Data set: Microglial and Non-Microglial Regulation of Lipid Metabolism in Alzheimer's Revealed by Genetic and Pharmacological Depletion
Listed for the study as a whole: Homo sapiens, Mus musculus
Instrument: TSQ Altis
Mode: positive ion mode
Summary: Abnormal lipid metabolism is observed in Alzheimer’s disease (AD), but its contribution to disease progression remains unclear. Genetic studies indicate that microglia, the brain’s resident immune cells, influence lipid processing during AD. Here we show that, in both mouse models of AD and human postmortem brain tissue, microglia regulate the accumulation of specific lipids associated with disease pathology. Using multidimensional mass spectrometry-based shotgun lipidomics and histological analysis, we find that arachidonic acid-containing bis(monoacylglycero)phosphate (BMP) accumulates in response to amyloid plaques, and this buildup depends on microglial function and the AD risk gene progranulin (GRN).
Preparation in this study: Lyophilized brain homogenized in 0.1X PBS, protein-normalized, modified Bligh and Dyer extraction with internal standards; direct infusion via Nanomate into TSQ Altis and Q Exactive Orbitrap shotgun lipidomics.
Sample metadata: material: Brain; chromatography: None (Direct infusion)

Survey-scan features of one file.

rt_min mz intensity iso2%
0.19 533.4 4.5e5 -
0.20 576.8 4.6e5 -
0.21 645.4 9.3e5 -
0.21 647.2 7.4e5 -
0.23 601.8 6.3e5 -
0.23 602.8 5.6e5 -
0.23 554.8 4.7e5 -
0.23 607.8 4.5e5 -
0.24 921.7 5.7e5 -
0.24 673.4 5.4e5 -
0.24 923.4 4.9e5 -
0.25 944.5 7.6e5 -
0.25 557.0 6.9e5 -
0.25 556.2 6.3e5 -
0.25 946.1 6.1e5 -
0.25 555.6 5.8e5 -
0.25 558.9 5.5e5 -
0.25 627.4 4.9e5 -
0.26 853.4 5.4e5 -
0.27 532.7 5.0e5 -
0.27 677.7 4.5e5 -
0.28 577.2 5.2e5 -
0.28 730.7 4.5e5 -
0.28 531.0 4.9e5 -
0.29 911.4 6.2e5 -
0.30 635.4 8.7e5 -
0.30 637.2 6.5e5 -
0.31 966.0 6.9e5 -
0.31 704.7 5.6e5 -
0.31 583.4 4.8e5 -
0.31 868.1 4.7e5 -
0.32 562.4 4.6e5 -
0.33 721.0 9.8e5 -
0.33 792.1 6.4e5 -
0.33 687.4 6.1e5 -
0.33 508.9 5.1e5 -
0.33 765.1 4.9e5 -
0.34 987.2 5.2e5 -
0.34 986.4 4.9e5 -
0.35 948.5 6.1e5 -
0.37 796.6 5.8e5 -
0.37 860.1 5.0e5 -
0.37 752.7 4.6e5 -
0.38 591.3 4.8e5 -
0.43 754.8 5.4e5 -
0.45 828.8 5.4e5 -
0.45 936.5 5.2e5 -
0.45 529.6 5.2e5 -
0.45 772.7 4.8e5 -
0.45 984.4 4.4e5 -
0.46 727.7 4.5e5 -
0.47 958.5 5.8e5 -
0.47 728.5 4.7e5 -
0.47 932.7 4.6e5 -
0.48 889.1 5.8e5 -
0.48 888.4 4.8e5 -
0.48 631.2 4.7e5 -
0.49 566.6 6.3e5 -
0.49 773.2 4.6e5 -
0.49 972.6 5.3e5 -
0.50 750.8 7.4e5 -
0.50 952.0 6.5e5 -
0.50 553.0 6.5e5 -
0.50 550.8 6.1e5 -
0.50 570.9 5.6e5 -
0.51 922.6 4.9e5 -
0.52 574.3 9.0e5 -
0.52 744.5 8.2e5 -
0.52 576.9 6.2e5 -
0.52 895.1 5.6e5 -
0.53 896.3 5.5e5 -
0.53 603.0 5.4e5 -
0.53 604.5 5.0e5 -
0.53 603.9 4.9e5 -
0.54 678.9 5.1e5 -
0.54 877.0 5.0e5 -
0.54 514.4 4.9e5 -
0.54 554.3 4.9e5 -
0.54 831.4 4.8e5 -
0.54 860.5 8.0e5 -
0.54 661.1 5.9e5 -
0.54 543.5 5.0e5 -
0.55 576.5 6.6e5 -
0.55 578.1 5.1e5 -
0.55 746.2 4.6e5 -
0.56 586.4 4.5e5 -
0.58 610.6 7.7e5 -
0.58 951.4 6.4e5 -
0.58 616.8 4.7e5 -
0.59 911.4 5.2e5 -
0.59 915.6 5.0e5 -
0.59 660.7 7.6e5 -
0.59 893.5 5.7e5 -
0.59 553.0 5.4e5 -
0.59 914.1 4.8e5 -
0.59 664.5 4.6e5 -
0.60 506.9 6.1e5 -
0.60 797.8 5.8e5 -
0.60 511.3 4.6e5 -
0.61 890.3 6.8e5 -
0.61 854.7 5.0e5 -
0.62 617.6 5.8e5 -
0.62 923.0 5.4e5 -
0.62 921.3 4.9e5 -
0.62 922.2 4.9e5 -
0.62 833.3 4.8e5 -
0.63 614.6 9.6e5 -
0.63 770.3 7.8e5 -
0.63 977.4 6.0e5 -
0.63 979.4 5.9e5 -
0.64 869.3 4.9e5 -
0.64 572.9 6.4e5 -
0.64 896.5 5.1e5 -
0.64 909.3 4.8e5 -
0.64 931.5 4.5e5 -
0.65 965.7 6.1e5 -
0.65 972.2 4.9e5 -
0.65 968.3 4.9e5 -
0.66 891.5 7.7e5 -
0.66 890.0 6.8e5 -
0.66 697.7 5.4e5 -
0.67 866.5 6.5e5 -
0.68 899.5 7.7e5 -
0.68 509.5 7.1e5 -
0.68 771.4 5.3e5 -
0.69 976.4 5.6e5 -
0.69 978.0 5.4e5 -
0.69 682.3 4.8e5 -
0.69 828.5 4.8e5 -
0.69 550.4 5.1e5 -
0.69 797.6 4.6e5 -
0.70 852.6 6.1e5 -
0.70 536.3 4.7e5 -
0.71 724.5 8.5e5 -
0.71 730.4 5.8e5 -
0.71 673.7 5.2e5 -
0.72 860.2 6.7e5 -
0.72 859.3 6.2e5 -
0.72 646.6 6.0e5 -
0.72 637.3 5.7e5 -
0.72 827.9 4.8e5 -
0.73 841.4 9.1e5 -
0.73 666.4 6.0e5 -
0.73 750.3 5.7e5 -
0.73 664.8 4.9e5 -
0.73 933.4 4.9e5 -
0.74 930.0 5.7e5 -
0.74 663.7 5.3e5 -
0.74 884.4 5.1e5 -
0.74 665.6 4.8e5 -
0.74 856.2 4.6e5 -
0.74 802.5 9.2e5 -
0.74 661.5 6.9e5 -
0.74 587.2 6.8e5 -
0.74 633.0 4.9e5 -
0.74 636.7 4.5e5 -
0.75 674.3 2.0e6 -
0.75 994.7 6.2e5 -
0.75 506.6 5.6e5 -
0.75 996.3 5.5e5 -
0.75 991.8 5.2e5 -
0.75 505.7 4.8e5 -
0.75 588.5 4.5e5 -
0.75 576.3 4.5e5 -
0.76 529.0 5.5e5 -
0.76 938.3 5.4e5 -
0.76 872.4 5.4e5 -
0.76 554.3 5.4e5 -
0.76 829.3 5.4e5 -
0.76 746.9 5.2e5 -
0.76 909.0 4.8e5 -
0.76 577.5 4.8e5 -
0.76 671.3 4.8e5 -
0.76 937.4 4.7e5 -
0.76 922.3 4.6e5 -
0.76 638.4 4.6e5 -
0.76 978.4 4.6e5 -
0.76 880.7 4.6e5 -
0.76 956.0 4.5e5 -
0.77 578.7 7.2e5 -
0.77 907.4 5.9e5 -
0.77 579.7 5.4e5 -
0.77 727.5 5.0e5 -
0.77 518.7 4.8e5 -
0.77 546.5 4.5e5 -
0.78 798.5 2.5e6 -
0.78 585.5 8.9e5 -
0.78 592.3 5.1e5 -
0.78 970.5 4.8e5 -
0.79 760.5 2.4e6 -
0.79 814.5 9.0e5 -
0.79 574.8 5.8e5 -
0.79 752.3 5.7e5 -
0.79 961.4 5.6e5 -
0.79 864.8 4.6e5 -
0.79 674.6 9.3e5 -
0.79 874.5 6.9e5 -
0.79 597.8 6.8e5 -
0.79 601.4 5.5e5 -
0.79 750.2 5.2e5 -
0.79 910.4 5.0e5 -
0.79 596.3 5.0e5 -
0.79 733.3 5.0e5 -
0.79 882.7 4.8e5 -
0.80 504.9 6.7e5 -
0.80 593.2 5.4e5 -
0.80 629.4 5.0e5 -
0.80 626.3 4.7e5 -
0.81 513.2 8.8e5 -
0.81 986.5 7.7e5 -
0.81 830.5 7.2e5 -
0.81 565.5 6.7e5 -
0.81 512.2 6.5e5 -
0.81 985.3 6.0e5 -
0.81 988.5 6.0e5 -
0.81 954.4 5.5e5 -
0.81 657.9 5.4e5 -
0.81 975.4 5.4e5 -
0.81 649.1 5.4e5 -
0.81 984.3 5.4e5 -
0.81 974.4 5.3e5 -
0.81 593.9 5.1e5 -
0.81 948.4 5.0e5 -
0.81 677.5 4.9e5 -
0.81 930.9 4.8e5 -
0.81 566.6 4.8e5 -
0.81 597.5 4.5e5 -
0.81 860.1 4.5e5 -
0.81 631.8 4.5e5 -
0.81 714.2 4.5e5 -
0.82 705.0 6.6e5 -
0.82 827.8 5.8e5 -
0.82 828.7 5.2e5 -
0.82 590.9 5.2e5 -
0.83 521.1 5.3e5 -
0.83 732.0 4.5e5 -
0.83 511.0 4.5e5 -
0.84 885.4 4.5e5 -
0.84 992.6 5.5e5 -
0.84 839.1 5.2e5 -
0.84 950.4 5.2e5 -
0.84 905.1 4.9e5 -
0.84 965.5 4.7e5 -
0.84 971.6 4.6e5 -
0.84 990.3 4.6e5 -
0.84 883.4 4.6e5 -
0.85 553.2 8.2e5 -
0.85 774.9 7.1e5 -
0.85 929.4 6.3e5 -
0.85 931.7 6.2e5 -
0.85 891.4 5.8e5 -
0.85 876.7 5.7e5 -
0.85 803.1 5.6e5 -
0.85 919.5 5.6e5 -
0.85 721.8 5.4e5 -
0.85 724.1 5.3e5 -
0.85 966.4 5.3e5 -
0.85 949.3 5.2e5 -
0.85 933.8 5.1e5 -
0.85 962.7 5.0e5 -
0.85 952.4 5.0e5 -
0.85 926.5 4.7e5 -
0.85 857.7 4.7e5 -
0.85 917.5 4.5e5 -
0.86 548.4 8.7e5 -
0.86 555.3 8.3e5 -
0.86 549.3 7.9e5 -
0.86 595.4 6.1e5 -
0.86 898.4 5.7e5 -
0.86 631.2 5.7e5 -
0.86 912.5 5.5e5 -
0.86 535.2 5.3e5 -
0.86 508.2 5.2e5 -
0.86 572.1 5.1e5 -
0.86 525.5 5.0e5 -
0.86 536.3 4.9e5 -
0.86 943.5 4.8e5 -
0.86 552.3 4.6e5 -
0.86 607.2 4.5e5 -
0.86 969.4 4.5e5 -
0.87 770.5 1.4e6 -
0.87 619.4 8.1e5 -
0.87 622.2 8.0e5 -
0.87 621.2 7.4e5 -
0.87 624.5 5.4e5 -
0.87 625.4 5.3e5 -
0.87 957.4 5.0e5 -
0.88 760.5 1.9e6 -
0.88 842.4 9.3e5 -
0.88 671.7 4.9e5 -
0.88 754.9 4.7e5 -
0.88 599.5 4.5e5 -
0.89 994.3 5.5e5 -
0.89 506.2 5.3e5 -
0.90 847.9 7.0e5 -
0.90 859.5 6.8e5 -
0.90 884.5 6.0e5 -
0.90 844.4 5.9e5 -
0.90 668.4 5.1e5 -
0.90 597.2 5.1e5 -
0.90 749.4 5.0e5 -
0.90 662.6 4.8e5 -
0.90 878.9 4.7e5 -
0.90 928.5 4.7e5 -
0.90 911.0 4.7e5 -
0.90 947.0 4.6e5 -
0.90 633.1 4.5e5 -
0.90 598.4 4.4e5 -
0.90 509.2 2.6e6 -
0.90 858.4 6.9e5 -
0.90 523.0 5.8e5 -
0.90 593.5 5.7e5 -
0.90 513.5 5.7e5 -
0.90 568.3 5.5e5 -
0.90 569.0 5.4e5 -
0.90 512.5 5.0e5 -
0.91 646.8 7.1e5 -
0.91 645.5 6.2e5 -
0.91 745.8 4.5e5 -
0.92 593.0 5.4e5 -
0.92 666.4 5.3e5 -
0.93 746.2 5.5e5 -
0.94 760.5 2.3e6 -
0.94 754.4 7.5e5 -
0.94 914.1 5.0e5 -
0.95 674.3 1.6e6 -
0.95 892.6 7.9e5 -
0.95 849.2 5.3e5 -
0.95 576.3 4.7e5 -
0.95 711.1 7.0e5 -
0.95 868.6 6.4e5 -
0.95 871.5 6.3e5 -
0.95 713.8 4.7e5 -
0.95 629.0 4.5e5 -
0.96 946.7 6.7e5 -
0.96 940.5 6.6e5 -
0.96 942.3 5.8e5 -
0.96 591.3 5.3e5 -
0.97 746.5 7.9e5 -
0.97 750.4 7.2e5 -
0.97 928.4 6.4e5 -
0.97 745.4 5.7e5 -
0.97 575.6 5.6e5 -
0.97 747.8 5.4e5 -
0.97 927.5 5.2e5 -
0.97 967.3 5.2e5 -
0.97 551.0 4.9e5 -
0.97 558.4 4.5e5 -
0.98 882.4 8.6e5 -
0.98 567.3 7.7e5 -
0.98 605.3 6.1e5 -
0.98 890.7 5.7e5 -
0.98 998.4 5.1e5 -
0.98 921.6 5.0e5 -
0.98 916.5 5.0e5 -
0.98 771.9 4.9e5 -
0.98 657.5 4.9e5 -
0.98 885.5 4.8e5 -
0.98 607.0 4.6e5 -
0.98 981.3 4.6e5 -
0.99 565.1 6.8e5 -
0.99 881.4 6.3e5 -
0.99 977.4 5.7e5 -
0.99 963.4 5.7e5 -
0.99 965.4 5.5e5 -
0.99 938.5 5.3e5 -
0.99 526.0 5.0e5 -
0.99 671.0 5.0e5 -
0.99 973.3 5.0e5 -
0.99 535.1 4.9e5 -
0.99 993.4 4.7e5 -
0.99 944.4 4.5e5 -
0.99 856.2 4.5e5 -
1.00 505.2 8.1e5 -
1.00 820.8 7.5e5 -
1.00 750.1 6.1e5 -
1.00 837.8 6.0e5 -
1.00 565.4 5.6e5 -
1.00 888.4 5.5e5 -
1.00 814.7 5.1e5 -
1.00 886.6 4.8e5 -
1.00 931.0 4.5e5 -
1.00 894.5 6.1e5 -
1.00 869.3 5.7e5 -
1.00 934.4 5.6e5 -
1.00 688.8 5.5e5 -
1.00 893.2 5.3e5 -
1.00 903.4 5.1e5 -
1.00 966.0 4.8e5 -
1.00 986.2 4.5e5 -
5.02 878.4 5.7e5 -
5.02 880.4 5.5e5 -
5.03 731.4 8.2e5 -
5.03 724.1 5.5e5 -
5.03 775.0 4.6e5 -
5.04 918.5 7.8e5 -
5.04 892.4 5.7e5 -
5.04 906.5 5.0e5 -
5.04 663.1 4.5e5 -
5.06 679.5 6.2e5 -
